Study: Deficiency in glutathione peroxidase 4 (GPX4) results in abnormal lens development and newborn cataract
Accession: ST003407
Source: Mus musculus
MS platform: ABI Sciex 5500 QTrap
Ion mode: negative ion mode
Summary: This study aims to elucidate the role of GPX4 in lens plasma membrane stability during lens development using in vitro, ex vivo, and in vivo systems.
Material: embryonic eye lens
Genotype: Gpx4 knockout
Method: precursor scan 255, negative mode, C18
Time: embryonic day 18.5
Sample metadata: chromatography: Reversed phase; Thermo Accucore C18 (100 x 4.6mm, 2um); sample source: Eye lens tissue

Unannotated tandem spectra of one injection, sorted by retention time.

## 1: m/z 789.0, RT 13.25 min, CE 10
mz,intensity
332.9,43
344.0,75
377.0,39
388.9,39
391.0,41
419.0,48
425.0,44
452.9,49
466.9,74
472.9,46
475.0,67
492.3,72
493.0,39
516.9,67
521.0,39
525.1,62
542.9,85
544.9,51
564.9,61
584.9,59
604.8,44
624.9,49
688.9,100
728.4,67
728.9,52
748.9,54
768.9,54
788.9,80

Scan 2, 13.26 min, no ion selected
mz,intensity
359.0,4
675.1,2
690.6,2
701.2,16
717.7,37
744.7,42
750.6,5
769.9,2
778.9,100
795.2,3
804.9,89
827.9,3
851.4,2

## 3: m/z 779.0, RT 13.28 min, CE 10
mz,intensity
255.2,100
256.3,26
321.1,2
331.2,9
332.3,2
360.9,1
419.1,5
446.2,5
462.2,3
464.2,8
480.2,24
480.6,1
481.2,13
505.9,1
514.9,5
526.9,2
532.9,2
534.8,1
539.0,3
545.0,4
571.0,3
600.9,2
615.0,2
632.9,2
718.4,44
719.4,28
739.1,2
778.8,2

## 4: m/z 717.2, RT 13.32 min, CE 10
mz,intensity
255.2,21
256.2,24
281.3,24
282.3,100
330.1,45
347.0,36
352.9,30
378.0,30
387.2,30
389.0,42
394.9,24
409.0,12
414.9,24
444.9,79
451.0,55
452.2,21
466.9,30
473.0,45
487.1,18
497.1,15
511.0,36
512.9,24
515.9,36
530.8,18
576.8,58
716.9,24
717.4,70
717.6,70

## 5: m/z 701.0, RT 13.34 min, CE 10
mz,intensity
255.3,32
281.2,100
281.5,43
282.2,23
282.4,47
365.0,20
375.2,31
384.8,14
418.2,43
426.9,26
436.2,81
437.3,45
441.0,22
462.2,27
462.8,41
476.9,21
494.9,14
497.0,32
511.0,16
536.8,14
541.0,30
556.9,26
580.9,16
600.9,20
641.0,24
660.9,14
680.9,22
700.9,47

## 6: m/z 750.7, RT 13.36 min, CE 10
mz,intensity
227.2,22
255.3,47
303.3,100
304.3,13
305.2,4
329.2,4
331.2,85
331.7,5
332.0,5
375.1,16
376.0,11
393.9,4
403.1,3
429.0,6
436.2,36
446.8,38
452.2,11
462.2,7
464.2,64
464.5,11
466.9,10
527.0,4
546.9,10
551.0,6
566.9,5
651.0,32
690.4,54
751.0,15

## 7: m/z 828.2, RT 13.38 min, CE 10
mz,intensity
255.2,8
281.2,5
301.0,2
305.3,100
305.6,11
312.0,2
315.0,2
333.3,12
367.4,12
384.9,3
427.9,5
446.0,3
452.1,3
462.3,2
495.9,3
504.2,11
506.2,8
507.8,3
515.9,4
530.2,3
530.9,2
601.9,4
603.9,7
662.0,3
730.1,4
767.9,3
768.4,47
827.9,3

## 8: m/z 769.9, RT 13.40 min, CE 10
mz,intensity
255.3,24
281.2,100
304.4,15
305.3,25
306.2,13
307.3,25
309.3,12
357.0,11
371.9,13
377.0,14
431.0,15
448.9,15
466.0,13
473.9,12
480.2,38
493.0,11
498.0,26
522.0,17
566.0,12
586.0,33
589.9,13
625.9,19
630.0,20
646.0,38
719.4,38
729.9,26
769.5,17
769.8,28

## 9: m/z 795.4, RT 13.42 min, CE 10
mz,intensity
255.3,15
281.2,12
303.2,11
304.3,19
332.2,24
334.3,20
349.0,22
363.0,19
397.1,34
411.1,30
417.0,12
451.0,10
463.3,38
480.2,18
481.2,10
489.0,12
506.1,34
507.2,31
519.0,22
547.1,15
552.9,19
610.9,19
614.8,15
715.0,10
734.8,20
745.4,100
774.9,12
795.5,12

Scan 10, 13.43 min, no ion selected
mz,intensity
690.0,1
701.0,5
718.5,44
744.8,21
750.4,2
768.4,2
778.9,100
795.7,1
805.0,72
825.5,2
858.1,1

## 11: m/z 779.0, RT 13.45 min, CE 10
mz,intensity
227.2,2
255.2,100
256.2,16
315.0,3
420.9,2
446.9,2
480.2,30
481.3,26
486.9,3
488.9,5
494.9,2
508.2,1
523.9,1
537.0,4
543.0,2
594.8,3
612.9,1
615.0,3
718.4,35
718.9,8
719.4,55
739.0,7
778.8,8

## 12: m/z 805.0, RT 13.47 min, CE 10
mz,intensity
255.2,100
255.5,18
256.2,21
281.2,86
281.6,5
282.3,12
299.5,4
359.1,1
375.0,11
422.9,1
434.0,1
441.0,4
462.2,6
480.2,23
480.4,12
481.3,6
488.3,5
500.8,7
506.2,35
506.4,10
507.3,11
512.9,7
558.8,5
561.0,4
617.8,2
744.4,40
745.4,49
804.8,4

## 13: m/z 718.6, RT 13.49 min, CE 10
mz,intensity
255.2,100
255.7,4
412.9,4
456.9,4
462.2,3
463.1,5
480.2,19
658.9,3
718.4,5
718.6,5

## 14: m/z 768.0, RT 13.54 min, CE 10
mz,intensity
255.3,100
305.2,14
380.9,36
418.0,14
458.9,41
476.0,11
480.2,23
495.9,23
504.0,9
515.9,7
531.9,23
718.3,5
727.9,5
748.0,23
767.9,43
768.3,18

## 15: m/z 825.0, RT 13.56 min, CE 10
mz,intensity
255.2,35
311.0,21
367.0,24
423.0,18
453.0,27
476.9,24
480.2,22
497.0,21
561.0,53
562.9,22
574.9,16
580.9,26
600.8,23
619.0,21
621.0,43
644.9,22
660.9,56
679.0,18
698.9,26
704.8,17
718.4,100
719.4,88
724.9,22
744.9,31
764.9,37
784.9,29
804.9,20
824.9,57

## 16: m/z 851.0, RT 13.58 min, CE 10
mz,intensity
255.2,13
256.4,14
281.2,11
317.2,13
355.0,12
366.9,12
378.9,15
444.9,12
480.2,14
481.3,19
506.4,11
536.9,12
561.0,12
594.9,12
607.0,23
626.9,17
647.0,23
670.9,12
685.1,13
723.0,12
730.9,15
744.4,63
745.4,100
750.9,21
770.8,21
810.9,17
830.9,24
850.9,38

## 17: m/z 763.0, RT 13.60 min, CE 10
mz,intensity
227.2,21
375.1,22
384.9,19
387.1,20
421.0,19
464.2,20
466.3,31
468.9,17
492.3,39
495.0,25
511.0,19
518.9,28
538.9,26
558.9,41
578.9,37
598.9,21
602.9,27
622.9,30
642.9,26
662.9,18
682.9,21
702.9,19
703.4,24
716.5,20
717.4,31
723.0,20
743.0,26
762.8,100

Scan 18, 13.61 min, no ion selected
mz,intensity
341.7,3
359.2,2
466.0,1
701.2,4
718.6,38
745.0,16
751.0,2
763.2,1
769.0,1
778.9,100
795.4,1
805.0,87
831.0,1

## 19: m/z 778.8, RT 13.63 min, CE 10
mz,intensity
255.3,100
255.8,2
329.0,2
331.3,4
462.2,9
480.2,33
481.2,2
508.3,2
718.4,72
719.3,3
758.9,2

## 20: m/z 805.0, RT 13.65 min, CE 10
mz,intensity
255.3,94
256.2,20
281.3,100
281.8,3
282.1,4
283.2,3
480.3,74
481.2,7
506.3,29
507.2,27
540.9,4
555.0,6
560.9,3
744.4,91
745.4,72

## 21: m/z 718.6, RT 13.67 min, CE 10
mz,intensity
255.3,100
255.8,3
256.6,6
283.3,2
357.0,7
358.9,6
414.9,1
432.9,2
448.9,2
462.8,2
462.9,2
470.9,1
480.2,24
484.9,2
514.9,1
518.9,4
599.0,4
612.8,2
638.9,4
698.9,2
718.5,25
718.8,5

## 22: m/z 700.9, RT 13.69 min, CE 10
mz,intensity
255.3,32
281.3,100
323.0,9
326.2,14
365.0,10
375.1,27
381.0,9
403.0,14
408.9,20
412.9,13
418.2,10
428.9,11
436.2,63
436.9,31
437.1,18
451.0,26
454.9,11
457.0,10
462.2,15
463.0,9
477.0,14
497.0,11
516.9,31
529.0,12
534.9,11
537.0,14
603.0,11
700.9,37

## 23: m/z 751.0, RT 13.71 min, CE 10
mz,intensity
255.2,43
256.2,33
303.2,31
331.2,49
341.1,31
379.9,29
392.9,32
404.1,30
407.0,32
415.0,55
440.9,37
446.9,37
465.4,38
466.9,43
486.9,52
503.0,45
506.9,33
523.0,29
526.9,41
541.0,43
543.0,54
546.9,47
567.0,30
570.8,33
630.9,69
650.9,39
730.9,60
750.8,100

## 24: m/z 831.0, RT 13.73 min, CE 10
mz,intensity
255.5,2
279.2,2
281.2,100
281.7,5
282.2,24
298.6,3
300.7,6
307.3,25
328.1,3
449.0,4
452.9,12
462.9,7
466.9,3
480.9,9
488.2,3
489.3,4
506.3,39
507.2,17
530.9,2
548.9,4
560.9,2
567.0,7
598.9,4
607.0,6
770.4,47
770.8,3
771.4,31
830.8,3

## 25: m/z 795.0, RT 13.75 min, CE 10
mz,intensity
255.3,20
307.0,10
311.1,73
322.9,24
331.2,20
366.9,10
404.9,10
413.0,12
418.9,12
420.9,10
425.0,22
460.8,12
462.9,12
464.9,44
476.9,37
480.2,51
490.9,39
508.9,20
511.0,32
544.9,20
550.9,24
611.0,24
630.9,12
654.8,37
714.9,100
734.9,39
754.8,15
794.8,22

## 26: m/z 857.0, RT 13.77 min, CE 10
mz,intensity
303.2,6
305.3,18
307.2,20
309.4,4
329.0,7
331.3,4
333.3,21
361.3,4
370.9,5
401.1,4
409.1,4
446.9,6
463.0,4
480.1,4
501.0,7
508.2,6
520.2,5
552.9,4
560.9,4
569.0,3
592.9,5
611.0,5
617.0,4
632.8,4
696.8,4
796.5,100
797.5,30
856.9,5

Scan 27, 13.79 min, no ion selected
mz,intensity
359.0,2
484.6,1
700.6,3
718.9,25
744.8,15
764.1,1
769.0,1
778.9,100
796.2,1
805.0,64

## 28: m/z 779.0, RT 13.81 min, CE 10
mz,intensity
255.2,100
256.2,9
283.2,2
345.1,2
379.0,2
403.2,5
462.2,4
467.0,2
477.0,2
478.9,4
480.2,25
481.3,15
494.9,3
514.9,3
553.0,1
554.8,2
593.0,3
595.0,2
618.9,3
632.9,2
639.0,1
650.9,3
658.9,4
698.9,3
718.4,18
718.8,4
719.4,54
779.0,11

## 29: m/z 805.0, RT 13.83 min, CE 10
mz,intensity
255.2,85
255.6,7
256.2,5
256.5,11
281.2,100
281.6,4
395.0,7
422.9,9
462.2,20
463.3,4
467.1,10
469.0,5
480.2,47
481.2,11
488.2,7
489.2,7
490.8,2
506.2,29
507.3,7
540.9,2
553.0,5
597.0,4
621.0,12
632.9,3
744.4,81
745.4,71
785.0,7
804.8,2

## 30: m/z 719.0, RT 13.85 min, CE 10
mz,intensity
255.3,9
255.7,100
309.0,7
328.9,13
372.9,7
380.9,11
415.9,20
417.0,7
429.0,29
494.8,9
513.1,24
514.9,36
538.8,56
558.9,11
570.9,11
575.0,22
595.0,18
598.9,11
613.0,18
650.9,16
658.9,49
678.8,27
698.8,47
718.8,40
